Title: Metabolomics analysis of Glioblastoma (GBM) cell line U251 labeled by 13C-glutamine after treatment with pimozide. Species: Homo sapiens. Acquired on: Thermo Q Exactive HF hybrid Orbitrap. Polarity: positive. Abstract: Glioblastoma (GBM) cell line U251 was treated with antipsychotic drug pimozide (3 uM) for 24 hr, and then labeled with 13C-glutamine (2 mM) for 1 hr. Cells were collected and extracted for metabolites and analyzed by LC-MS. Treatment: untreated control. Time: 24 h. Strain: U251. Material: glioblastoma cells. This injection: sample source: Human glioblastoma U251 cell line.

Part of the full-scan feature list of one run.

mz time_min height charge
67.029 1.51 1.8e5 -
112.063 1.51 1.5e5 1
94.052 1.52 1.2e6 1
126.066 1.52 1.0e6 1
161.082 1.52 8.7e5 1
107.060 1.52 8.1e5 1
149.082 1.52 5.8e5 1
98.047 1.52 2.4e5 -
140.058 1.52 2.0e5 1
124.087 1.52 1.9e5 1
71.036 1.52 1.8e5 -
93.045 1.52 1.7e5 -
95.060 1.52 1.9e5 1
154.977 1.53 8.3e5 -
108.961 1.53 7.6e5 -
182.962 1.53 7.3e5 -
130.933 1.53 6.7e5 -
159.969 1.53 5.9e5 -
120.102 1.53 5.6e5 -
97.969 1.53 3.6e5 -
137.059 1.53 3.2e5 -
138.980 1.53 2.3e5 -
83.049 1.53 2.3e5 -
86.096 1.53 2.3e5 -
110.020 1.53 1.1e6 -
111.968 1.53 9.5e5 -
141.958 1.53 8.7e5 -
72.937 1.53 8.5e5 -
223.988 1.53 8.1e5 -
77.999 1.53 6.8e5 -
193.930 1.53 6.0e5 -
140.951 1.53 5.9e5 -
89.023 1.53 5.8e5 -
172.977 1.53 5.4e5 -
348.069 1.53 5.2e5 -
97.028 1.53 5.0e5 -
92.033 1.53 4.9e5 -
119.013 1.53 4.8e5 -
214.987 1.53 4.8e5 -
126.972 1.53 4.8e5 -
154.967 1.53 4.4e5 -
235.988 1.53 4.3e5 -
153.979 1.53 4.0e5 -
199.001 1.53 3.8e5 -
125.964 1.53 3.6e5 -
116.972 1.53 3.5e5 -
129.138 1.53 3.3e5 -
167.974 1.53 2.9e5 -
347.971 1.53 2.9e5 -
159.017 1.53 2.8e5 -
149.988 1.53 2.7e5 -
90.903 1.53 2.6e5 -
114.964 1.53 2.6e5 -
709.929 1.53 2.5e5 -
227.979 1.53 2.4e5 -
176.952 1.53 2.2e5 -
228.977 1.53 2.1e5 -
151.049 1.53 2.1e5 -
172.018 1.53 1.9e5 -
170.961 1.53 1.9e5 -
195.993 1.53 1.8e5 -
79.018 1.53 1.6e5 -
110.071 1.53 1.6e5 -
194.048 1.53 1.2e6 -
197.000 1.53 1.1e6 -
108.517 1.53 1.1e6 -
173.985 1.53 1.0e6 -
174.953 1.53 1.0e6 -
178.071 1.53 8.4e5 -
146.165 1.53 7.5e5 -
149.940 1.53 6.8e5 -
167.104 1.53 6.6e5 -
194.966 1.53 5.8e5 -
200.974 1.53 5.6e5 -
203.053 1.53 5.1e5 -
127.111 1.53 4.6e5 -
289.965 1.53 4.6e5 -
182.985 1.53 4.5e5 -
301.473 1.53 4.1e5 -
339.009 1.53 4.0e5 -
107.517 1.53 3.9e5 -
154.990 1.53 3.9e5 -
301.977 1.53 3.9e5 -
232.984 1.53 3.4e5 -
105.520 1.53 3.3e5 -
620.932 1.53 3.3e5 -
334.995 1.53 3.0e5 -
129.934 1.53 2.9e5 -
419.314 1.53 2.8e5 -
167.998 1.53 2.6e5 -
175.059 1.53 2.4e5 -
184.058 1.53 2.4e5 -
170.042 1.53 1.9e5 -
86.006 1.53 1.8e5 -
140.068 1.53 1.8e5 -
360.990 1.53 1.7e5 -
241.068 1.53 1.6e5 -
192.032 1.53 1.2e6 1
70.065 1.53 9.4e5 -
213.146 1.53 8.4e5 1
